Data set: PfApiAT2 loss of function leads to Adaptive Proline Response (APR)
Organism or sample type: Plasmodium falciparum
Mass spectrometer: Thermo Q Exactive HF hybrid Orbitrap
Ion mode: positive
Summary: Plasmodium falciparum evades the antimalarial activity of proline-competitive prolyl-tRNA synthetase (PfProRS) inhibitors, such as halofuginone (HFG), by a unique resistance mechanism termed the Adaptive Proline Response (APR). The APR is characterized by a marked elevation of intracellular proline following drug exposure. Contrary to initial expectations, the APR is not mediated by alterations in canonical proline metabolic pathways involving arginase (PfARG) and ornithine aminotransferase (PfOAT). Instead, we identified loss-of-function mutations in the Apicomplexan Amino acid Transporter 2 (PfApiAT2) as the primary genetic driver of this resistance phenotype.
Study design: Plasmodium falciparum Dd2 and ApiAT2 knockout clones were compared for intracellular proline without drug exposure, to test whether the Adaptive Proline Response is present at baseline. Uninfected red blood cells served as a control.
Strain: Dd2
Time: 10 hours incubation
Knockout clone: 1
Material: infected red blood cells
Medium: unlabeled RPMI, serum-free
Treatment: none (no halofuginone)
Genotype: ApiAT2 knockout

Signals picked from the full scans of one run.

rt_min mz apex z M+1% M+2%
10.07 102.128 2.4e6 - - -
10.08 118.086 2.2e6 - - -
10.08 446.260 2.6e5 1 26 -
10.08 116.071 9.4e5 - - -
10.08 223.634 9.1e5 2 21 -
10.08 118.065 7.6e5 - - -
10.08 83.060 3.6e5 - - -
10.09 104.107 8.9e5 1 8 -
10.09 214.079 3.5e5 - - -
10.11 124.087 8.0e5 - - -
10.11 186.213 5.3e5 - - -
10.11 296.045 2.6e5 - - -
10.11 144.982 5.5e5 - - -
10.12 244.111 5.5e5 1 16 -
10.12 272.171 3.5e5 1 18 -
10.14 75.100 1.2e6 - - -
10.16 186.213 6.0e5 - - -
10.16 327.681 2.5e5 - - -
10.17 72.081 1.3e6 - - -
10.19 118.086 2.1e6 - - -
10.19 118.065 7.1e5 - - -
10.19 187.219 2.5e5 - - -
10.19 324.212 6.2e5 - - -
10.19 186.228 4.6e5 - - -
10.20 257.197 3.3e5 - - -
10.21 102.128 2.2e6 - - -
10.21 124.087 7.4e5 - - -
10.21 199.188 3.6e5 - - -
10.21 430.229 6.2e5 1 25 -
10.22 215.618 1.9e6 1 3 -
10.23 216.120 4.6e5 - - -
10.24 309.228 1.2e6 - - -
10.24 186.213 5.0e5 - - -
10.25 116.071 8.0e5 - - -
10.26 102.128 2.2e6 - - -
10.26 253.129 7.1e5 1 14 -
10.26 122.587 6.7e5 - - -
10.28 186.213 4.9e5 - - -
10.28 122.587 1.1e6 - - -
10.28 70.065 3.3e5 - - -
10.28 102.128 2.1e6 - - -
10.28 266.147 7.0e5 1 14 -
10.29 144.982 4.3e5 - - -
10.29 147.112 3.9e5 1 9 -
10.29 293.233 3.5e5 - - -
10.30 214.079 3.4e5 - - -
10.30 75.100 1.1e6 - - -
10.30 147.076 2.8e5 - - -
10.34 384.771 5.1e5 2 48 -
10.34 102.128 2.2e6 - - -
10.34 116.071 9.1e5 - - -
10.34 186.213 5.4e5 - - -
10.35 72.081 9.7e5 - - -
10.35 256.850 2.5e5 - - -
10.35 355.154 6.2e5 1 19 -
10.35 187.218 2.5e5 - - -
10.37 162.112 5.1e5 1 7 -
10.37 298.096 2.7e5 - - -
10.37 124.087 7.1e5 - - -
10.38 250.093 3.8e5 - - -
10.38 375.223 3.2e5 - - -
10.39 102.128 2.1e6 - - -
10.39 188.115 8.5e5 - - -
10.39 84.960 5.1e5 - - -
10.39 320.078 3.4e5 - - -
10.39 187.219 2.8e5 - - -
10.39 72.081 8.5e5 - - -
10.40 156.149 5.4e5 - - -
10.40 116.071 6.6e5 - - -
10.40 102.055 3.0e5 - - -
10.43 186.213 5.7e5 - - -
10.43 259.249 3.4e5 1 25 -
10.43 118.086 2.1e6 - - -
10.43 72.081 8.2e5 - - -
10.44 102.128 2.2e6 - - -
10.44 175.144 2.6e6 - - -
10.47 230.158 4.5e5 - - -
10.48 229.154 3.7e6 - - -
10.49 351.205 8.5e5 1 14 -
10.49 124.087 6.3e5 - - -
10.49 186.213 5.5e5 - - -
10.49 144.982 4.5e5 - - -
10.49 252.144 3.7e5 - - -
10.49 187.219 3.0e5 - - -
10.51 113.107 1.3e6 - - -
10.51 154.134 8.4e5 - - -
10.51 220.105 8.2e5 - - -
10.51 236.079 7.6e5 - - -
10.51 257.171 3.9e5 - - -
10.54 118.065 7.0e5 - - -
10.54 124.087 6.2e5 - - -
10.54 278.207 3.4e5 - - -
10.54 186.230 5.9e5 - - -
10.55 129.139 9.8e5 - - -
10.56 72.081 9.4e5 - - -
10.56 118.086 1.5e6 - - -
10.56 102.128 2.2e6 - - -
10.56 248.196 2.7e5 - - -
10.57 129.139 2.5e6 - - -
10.57 104.107 8.3e5 - - -
